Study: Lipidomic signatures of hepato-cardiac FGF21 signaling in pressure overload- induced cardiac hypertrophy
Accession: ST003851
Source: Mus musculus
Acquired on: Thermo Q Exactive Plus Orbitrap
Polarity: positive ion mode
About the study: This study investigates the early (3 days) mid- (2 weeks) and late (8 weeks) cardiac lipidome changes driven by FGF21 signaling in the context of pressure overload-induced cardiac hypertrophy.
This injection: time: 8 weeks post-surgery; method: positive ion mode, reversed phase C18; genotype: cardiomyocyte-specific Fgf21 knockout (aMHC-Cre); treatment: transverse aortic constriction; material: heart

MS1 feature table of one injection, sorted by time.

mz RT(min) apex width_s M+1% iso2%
282.2175 5.09 4.4e5 21 - -
275.1752 5.09 4.3e5 23 - -
307.2127 5.09 4.1e5 25 - -
290.1862 5.11 4.4e5 26 - -
293.1971 5.11 4.3e5 38 - -
262.1549 5.11 4.1e5 15 - -
307.2014 5.11 4.1e5 17 - -
225.1234 5.14 5.6e5 43 - -
239.1582 5.14 3.7e5 34 - -
880.5857 5.21 1.1e6 8 - -
218.1541 5.21 4.9e5 32 - -
252.1819 5.21 4.7e5 17 - -
839.5553 5.24 1.0e6 8 - -
294.1812 5.24 5.3e5 292 - -
253.2102 5.27 4.5e5 29 - -
828.5527 5.30 1.0e6 10 - -
281.2222 5.34 5.0e5 267 - -
800.7253 5.40 7.6e5 38 - -
279.2372 5.40 5.9e5 273 - -
209.1761 5.40 5.5e5 53 - -
320.2445 5.40 5.2e5 256 - -
253.2385 5.40 4.4e5 15 - -
178.0864 5.40 4.2e5 13 - -
747.5174 5.43 1.4e6 15 - -
183.1573 5.43 4.6e5 36 - -
263.1946 5.43 4.6e5 11 - -
261.2424 5.43 4.5e5 134 - -
213.1679 5.46 5.5e5 51 - -
714.5076 5.52 9.1e5 8 - -
176.1283 5.55 1.0e6 49 - -
293.1858 5.55 4.6e5 36 - -
788.5597 5.59 1.1e6 11 - -
162.1123 5.59 5.3e5 26 - -
183.1212 5.59 5.3e5 102 - -
187.1232 5.59 4.8e5 81 - -
268.2382 5.59 4.2e5 15 - -
191.1395 5.62 9.0e5 49 - -
880.6221 5.62 5.4e5 19 - -
152.0708 5.62 4.4e5 17 - -
882.6020 5.65 1.4e6 11 60 -
208.1333 5.65 1.2e6 43 - -
792.5699 5.65 5.8e5 24 - -
209.1843 5.65 5.1e5 22 - -
197.2014 5.65 4.8e5 45 - -
321.2760 5.65 4.8e5 43 - -
642.6304 5.65 4.2e5 23 - -
262.1994 5.65 4.2e5 17 - -
223.1553 5.65 4.2e5 25 - -
186.1238 5.68 1.1e6 47 - -
244.1656 5.68 7.6e5 47 - -
256.1908 5.68 4.3e5 17 - -
171.1129 5.68 4.0e5 17 - -
309.2171 5.71 5.1e5 28 - -
245.1941 5.71 4.7e5 277 - -
317.2336 5.71 4.5e5 30 - -
208.1527 5.71 4.4e5 23 - -
661.4934 5.71 4.1e5 13 - -
822.6008 5.74 1.5e6 7 - -
166.0629 5.81 9.5e5 8 - -
716.5598 5.81 5.0e5 10 - -
201.7637 5.84 9.8e5 10 - -
651.5355 5.87 1.3e6 10 - -
1027.7231 5.87 7.2e5 9 - -
764.5598 5.91 9.0e5 13 - -
385.2738 5.94 9.5e5 15 - -
816.5897 5.94 8.4e5 7 - -
864.6238 5.94 7.5e5 13 - -
193.1612 5.94 3.2e5 15 - -
831.5736 5.97 9.7e5 39 - -
780.5556 5.97 7.7e5 9 - -
180.1133 5.97 4.2e5 54 - -
170.1370 5.97 4.1e5 52 - -
279.1703 5.97 3.5e5 7 - -
742.5750 6.00 5.9e5 9 - -
854.5669 6.03 1.0e6 10 - -
213.1680 6.06 4.7e5 17 - -
152.1435 6.06 4.2e5 30 - -
332.2808 6.09 7.9e5 21 - -
162.1126 6.09 5.7e5 27 - -
295.2128 6.09 5.5e5 19 - -
228.1787 6.09 4.8e5 17 - -
289.2022 6.09 4.4e5 27 - -
279.2372 6.09 4.4e5 21 - -
309.2172 6.09 4.3e5 14 - -
256.1909 6.09 4.3e5 12 - -
321.2537 6.09 4.2e5 21 - -
271.1652 6.09 3.9e5 19 - -
267.2543 6.13 1.5e6 23 - -
255.2179 6.13 1.5e6 21 - -
243.1704 6.13 1.4e6 23 - -
267.2179 6.13 1.2e6 23 - -
234.1966 6.13 1.1e6 23 - -
168.1497 6.13 8.5e5 23 - -
207.1606 6.13 7.2e5 35 - -
244.1657 6.13 6.7e5 21 - -
224.2122 6.13 6.5e5 21 - -
253.2386 6.13 5.1e5 15 - -
283.1652 6.13 5.0e5 15 - -
255.1815 6.13 4.7e5 10 - -
294.1812 6.13 4.7e5 35 - -
